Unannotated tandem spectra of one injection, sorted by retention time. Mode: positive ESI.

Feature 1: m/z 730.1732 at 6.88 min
```text
730.169;100
589.543;9
580.960;12
566.977;44
520.953;40
506.938;8
460.948;12
386.970;13
385.274;23
357.045;7
326.963;57
312.986;93
299.007;17
297.042;23
268.976;15
254.997;19
252.983;55
239.004;28
```

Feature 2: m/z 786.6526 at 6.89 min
```text
784.091;20
603.533;4
524.370;8
506.359;2
502.328;3
185.168;6
185.065;6
184.964;5
184.858;8
184.073;100
166.063;3
125.000;13
86.098;5
```

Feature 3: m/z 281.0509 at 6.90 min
```text
281.052;100
266.998;1
265.019;33
250.966;2
248.990;27
207.031;5
205.017;5
202.998;1
192.979;1
191.011;1
191.000;2
179.000;1
176.992;1
73.049;2
```

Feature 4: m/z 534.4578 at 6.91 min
```text
516.505;2
282.285;14
270.286;1
264.269;100
252.274;7
252.257;11
```

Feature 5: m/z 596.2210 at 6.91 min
```text
596.222;54
579.197;22
489.053;19
475.075;31
432.989;13
403.035;11
401.020;100
400.980;32
387.042;20
386.965;14
372.991;9
341.015;29
326.999;38
326.966;66
312.984;39
312.951;11
281.048;11
266.994;9
```

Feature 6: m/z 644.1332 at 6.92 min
```text
644.135;100
581.025;10
567.054;8
506.981;15
494.994;16
492.995;26
460.972;13
460.948;21
446.970;54
446.944;7
446.930;14
432.986;15
401.014;7
386.968;50
373.004;8
372.985;10
312.987;13
267.041;7
```

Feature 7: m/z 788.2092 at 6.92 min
```text
786.083;7
785.086;2
525.373;1
186.077;12
185.076;36
184.073;100
125.000;6
86.098;2
```

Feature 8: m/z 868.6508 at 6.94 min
```text
868.647;18
810.597;100
808.563;1
769.555;2
506.360;1
184.072;9
```

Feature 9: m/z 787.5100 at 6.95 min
```text
785.089;23
604.536;3
525.373;6
524.369;3
507.362;2
503.330;2
185.074;37
184.961;5
184.857;6
184.072;100
166.062;3
124.999;11
86.097;5
```

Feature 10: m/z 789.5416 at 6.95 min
```text
787.091;8
187.081;5
186.078;35
185.076;50
184.074;100
125.000;4
```

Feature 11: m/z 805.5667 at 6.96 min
```text
805.573;100
802.993;1
789.624;1
787.612;2
786.602;6
765.481;2
664.265;2
663.931;1
663.434;5
604.544;2
603.533;5
523.311;1
507.357;1
506.359;14
503.331;2
502.327;17
443.259;1
184.074;2
```

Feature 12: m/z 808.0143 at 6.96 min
```text
806.002;2
788.604;48
787.600;100
786.600;78
749.505;44
642.956;3
628.996;2
625.512;35
603.544;5
603.521;4
596.931;6
582.926;2
568.902;2
524.300;2
185.074;6
184.073;61
146.982;3
125.000;3
```

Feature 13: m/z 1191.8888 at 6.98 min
```text
1191.884;36
812.600;2
811.598;22
810.596;48
809.583;34
808.583;22
789.622;3
788.606;15
787.601;56
786.591;100
751.510;1
750.506;3
749.514;2
626.521;1
625.517;2
502.318;2
185.072;1
184.072;8
```

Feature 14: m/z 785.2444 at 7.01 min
```text
783.572;10
783.093;6
782.569;9
761.579;8
760.586;7
185.076;10
184.073;100
```

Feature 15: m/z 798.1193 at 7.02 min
```text
788.606;16
787.602;100
786.598;100
750.509;15
749.509;16
627.522;1
626.520;9
625.516;13
604.533;2
603.529;4
507.365;2
506.362;2
503.328;1
502.327;6
185.077;3
184.073;48
146.981;2
125.000;1
```

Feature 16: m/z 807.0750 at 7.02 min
```text
807.077;22
787.603;14
786.598;100
765.477;1
760.562;1
655.937;3
641.962;6
627.976;3
595.933;6
594.934;1
581.924;4
567.915;1
507.363;2
506.367;2
461.949;2
185.077;3
184.073;52
125.000;1
```

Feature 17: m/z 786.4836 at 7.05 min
```text
784.092;27
603.534;4
524.371;10
506.358;3
502.330;4
185.168;7
185.065;7
184.965;5
184.859;9
184.073;100
166.063;3
125.000;12
86.098;5
```

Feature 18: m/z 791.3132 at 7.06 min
```text
787.601;25
786.597;70
774.598;20
583.964;30
581.954;90
567.978;78
521.955;84
520.955;47
461.953;30
460.952;15
387.970;21
329.969;19
328.960;23
327.964;22
326.969;19
186.076;62
185.077;54
184.073;100
```

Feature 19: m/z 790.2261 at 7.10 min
```text
790.225;74
787.603;9
786.604;9
611.039;5
582.955;9
580.957;17
566.978;14
520.953;19
506.928;5
460.952;9
386.969;5
326.965;8
312.987;5
252.985;5
187.080;7
186.078;37
185.077;40
184.073;100
```

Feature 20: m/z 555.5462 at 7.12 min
```text
555.547;17
537.533;100
535.527;9
519.523;10
517.517;1
507.525;3
285.293;1
284.286;4
283.283;5
282.285;1
271.285;1
267.277;9
266.274;28
265.271;37
264.268;16
254.275;2
253.270;3
```

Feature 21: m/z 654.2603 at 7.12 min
```text
654.263;67
637.232;3
535.133;23
533.115;5
489.056;39
475.069;10
450.998;6
446.974;25
445.081;5
432.993;7
403.039;10
401.019;42
400.982;100
386.965;4
341.015;5
326.999;4
326.967;23
266.998;6
```

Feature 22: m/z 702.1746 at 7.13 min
```text
702.175;100
581.029;22
561.521;16
534.977;13
520.956;29
506.973;39
492.993;14
462.943;7
460.952;41
446.966;32
446.932;21
432.993;7
432.919;8
386.967;20
372.988;6
364.261;17
339.288;40
313.272;7
```

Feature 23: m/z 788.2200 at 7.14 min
```text
786.090;6
186.077;10
185.076;30
184.073;100
124.999;4
```

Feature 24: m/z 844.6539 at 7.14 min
```text
844.650;20
786.600;100
184.072;13
```

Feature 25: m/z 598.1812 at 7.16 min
```text
598.176;100
449.057;19
401.020;15
400.985;19
387.041;26
386.970;38
372.992;46
359.007;21
341.012;13
327.037;32
327.000;24
326.970;22
312.988;49
312.952;20
298.941;11
267.032;11
267.004;13
252.981;12
```

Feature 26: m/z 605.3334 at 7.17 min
```text
603.394;5
549.252;17
493.190;14
437.128;6
399.148;4
361.096;7
343.087;12
335.178;75
297.124;14
279.114;100
271.205;35
243.174;7
241.063;8
223.051;32
215.143;13
213.164;6
205.041;5
159.080;6
```

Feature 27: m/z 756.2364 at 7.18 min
```text
756.243;100
615.560;39
614.571;13
579.534;13
576.571;10
549.075;9
520.953;46
506.970;24
504.972;7
460.950;39
446.971;23
313.041;12
297.050;7
270.993;14
268.976;30
254.999;16
252.983;26
184.074;13
```

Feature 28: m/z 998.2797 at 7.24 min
```text
998.286;100
981.737;3
981.565;15
963.247;10
834.617;3
580.945;3
519.135;3
503.107;5
446.969;2
445.118;10
429.089;12
371.099;14
355.067;15
353.030;3
341.019;7
312.989;3
281.050;4
266.999;2
```

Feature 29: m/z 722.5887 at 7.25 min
```text
581.540;100
580.536;15
579.534;11
```

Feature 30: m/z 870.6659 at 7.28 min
```text
870.666;21
812.615;100
787.609;1
184.073;11
```

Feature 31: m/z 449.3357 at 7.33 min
```text
449.341;96
388.967;5
386.971;9
350.340;2
319.209;3
59.084;1
59.062;100
```

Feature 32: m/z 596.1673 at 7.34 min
```text
596.170;100
577.102;1
561.499;2
561.483;3
535.988;1
535.966;2
489.052;6
461.955;1
415.038;2
400.988;7
355.069;55
339.289;3
281.050;10
266.996;12
265.015;2
221.083;11
147.065;1
73.045;1
```

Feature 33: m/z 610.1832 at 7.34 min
```text
610.183;100
608.234;1
593.152;1
577.126;3
489.057;3
415.036;6
400.984;9
371.101;2
355.070;69
326.966;3
281.051;15
266.999;14
265.019;1
221.085;14
207.031;1
147.065;3
73.049;2
```

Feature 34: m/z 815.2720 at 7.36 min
```text
815.279;80
813.016;4
812.611;9
800.614;11
653.621;7
268.980;6
186.079;18
185.076;28
184.073;100
59.063;7
```

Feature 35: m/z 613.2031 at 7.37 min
```text
580.131;19
418.036;13
403.983;18
358.069;100
357.068;73
356.070;82
355.071;30
284.048;12
283.048;20
282.051;19
281.052;14
269.997;13
268.998;17
267.999;18
266.998;16
223.082;16
222.086;20
221.084;18
```

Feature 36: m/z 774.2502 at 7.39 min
```text
774.251;100
763.605;5
762.601;5
593.158;1
580.952;2
519.138;5
503.105;3
445.120;31
429.089;22
371.101;48
355.071;46
341.019;16
297.083;6
281.051;14
266.999;10
223.065;3
207.033;2
184.073;8
```

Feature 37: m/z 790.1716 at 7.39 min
```text
790.175;5
788.088;3
386.969;4
239.006;2
186.077;5
185.076;20
184.074;100
125.000;3
```

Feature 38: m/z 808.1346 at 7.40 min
```text
790.674;14
790.649;22
749.569;42
749.511;100
748.565;26
686.994;14
654.940;23
640.955;14
625.568;17
625.516;75
624.562;19
603.525;14
594.937;49
580.945;16
520.952;27
506.979;21
446.963;24
184.072;94
```

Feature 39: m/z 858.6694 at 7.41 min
```text
858.660;26
800.616;100
799.523;2
675.529;2
184.074;10
```

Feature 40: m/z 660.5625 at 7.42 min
```text
660.557;100
643.528;56
625.529;70
625.461;3
551.493;6
483.385;7
387.311;4
386.268;3
363.289;27
361.267;3
341.304;3
339.291;19
337.274;36
315.279;5
314.278;13
313.273;14
289.253;4
287.238;3
```

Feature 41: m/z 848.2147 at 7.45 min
```text
848.220;50
790.618;100
789.616;50
788.612;3
640.959;8
626.979;5
594.938;7
580.932;6
460.951;3
386.968;22
372.990;8
326.965;17
312.986;17
268.976;4
254.998;3
252.985;6
185.076;3
184.073;19
```

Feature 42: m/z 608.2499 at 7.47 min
```text
608.256;30
535.146;69
535.127;89
531.140;24
517.126;31
429.056;21
386.951;20
372.949;17
369.090;84
369.074;23
355.057;29
295.070;100
281.059;42
281.046;26
267.041;22
239.055;29
223.060;18
184.075;19
```

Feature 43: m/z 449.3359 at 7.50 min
```text
449.335;100
419.298;2
388.969;5
386.966;14
386.928;2
350.345;5
59.063;75
```

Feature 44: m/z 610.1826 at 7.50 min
```text
610.182;49
608.241;4
593.158;5
577.127;14
489.055;13
415.037;25
400.984;26
371.102;11
355.070;100
341.018;4
326.966;12
281.051;39
266.999;28
265.019;3
221.084;37
207.033;5
147.066;11
73.049;4
```

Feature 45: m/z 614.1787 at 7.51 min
```text
614.179;100
581.122;6
419.033;4
404.980;7
402.984;5
359.067;32
358.069;23
357.068;46
356.071;12
355.071;10
284.049;4
283.049;11
268.997;11
268.000;4
267.000;5
223.082;10
222.085;4
221.084;7
```

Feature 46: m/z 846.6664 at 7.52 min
```text
846.666;21
788.615;100
184.073;13
```

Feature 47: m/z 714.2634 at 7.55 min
```text
714.263;100
595.135;18
549.060;20
535.083;6
506.977;5
505.084;10
475.002;55
463.038;11
461.021;47
460.973;6
460.950;6
446.941;7
401.018;12
400.986;40
386.968;64
341.020;7
327.003;7
326.965;9
```

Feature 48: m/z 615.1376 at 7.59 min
```text
582.128;22
494.052;17
404.983;26
403.987;13
360.064;58
359.067;77
358.068;100
357.071;75
356.068;29
284.049;20
283.051;20
282.048;12
269.996;30
268.993;20
267.998;18
223.083;24
222.084;17
221.085;12
```

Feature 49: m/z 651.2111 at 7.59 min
```text
651.207;100
443.026;4
327.002;5
59.064;32
```

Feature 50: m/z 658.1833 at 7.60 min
```text
658.188;100
641.596;10
623.572;27
605.556;12
593.374;10
447.052;14
433.003;13
431.089;12
386.975;34
372.991;23
359.016;14
343.011;12
327.042;13
327.003;11
326.967;9
312.977;13
253.028;11
193.056;10
```

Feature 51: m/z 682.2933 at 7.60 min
```text
682.287;5
665.461;100
664.457;8
609.396;20
608.393;8
553.334;13
552.333;9
551.337;3
497.274;10
496.269;8
495.267;3
441.197;2
440.212;2
429.053;1
401.020;2
400.987;3
384.145;1
326.967;1
```

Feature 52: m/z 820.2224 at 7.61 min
```text
820.225;100
762.598;34
655.007;3
641.030;6
608.994;6
594.962;7
594.925;3
580.954;25
566.984;9
534.965;4
520.954;23
506.977;4
460.951;8
446.974;6
386.970;6
372.994;3
326.965;3
184.073;9
```

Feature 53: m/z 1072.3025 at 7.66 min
```text
1072.301;100
1037.264;9
701.491;4
681.491;2
665.455;5
664.474;5
664.455;4
594.941;2
503.116;4
460.945;2
445.117;6
429.088;8
415.032;2
371.099;7
355.071;10
341.015;2
281.051;3
267.003;2
```

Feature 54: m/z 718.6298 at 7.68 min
```text
603.530;9
598.078;7
597.083;11
577.555;7
509.045;12
463.002;16
462.946;10
448.972;19
402.981;9
388.967;16
387.969;12
386.964;13
374.991;12
329.036;10
327.035;9
184.074;65
100.113;100
83.088;8
```

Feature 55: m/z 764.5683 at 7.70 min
```text
762.176;3
705.517;7
663.450;5
623.578;5
579.534;100
577.513;8
491.342;3
186.078;10
185.076;22
184.073;85
102.129;14
```

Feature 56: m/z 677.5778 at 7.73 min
```text
677.579;100
660.518;2
592.499;5
579.535;68
421.199;2
59.063;15
```

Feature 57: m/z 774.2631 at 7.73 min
```text
655.176;56
595.126;18
551.056;62
534.974;23
520.951;47
506.969;27
477.001;99
476.005;37
475.003;29
463.016;38
462.979;16
462.949;21
460.952;40
446.966;17
400.988;17
388.968;22
386.969;21
184.073;100
```

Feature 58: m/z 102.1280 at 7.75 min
```text
102.130;100
84.082;1
74.098;2
72.083;1
67.997;1
61.070;1
60.085;37
60.048;46
59.902;1
58.068;3
57.074;1
53.007;1
```

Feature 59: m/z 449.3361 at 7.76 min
```text
449.337;100
419.316;8
410.322;2
388.976;2
386.979;3
350.340;2
328.967;1
88.111;3
59.087;1
59.063;60
```

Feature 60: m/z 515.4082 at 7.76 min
```text
515.414;100
329.224;4
329.202;18
143.018;61
88.114;8
55.024;6
```

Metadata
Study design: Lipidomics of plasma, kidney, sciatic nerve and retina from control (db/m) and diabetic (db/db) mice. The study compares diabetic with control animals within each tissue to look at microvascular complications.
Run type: pooled QC
Dataset: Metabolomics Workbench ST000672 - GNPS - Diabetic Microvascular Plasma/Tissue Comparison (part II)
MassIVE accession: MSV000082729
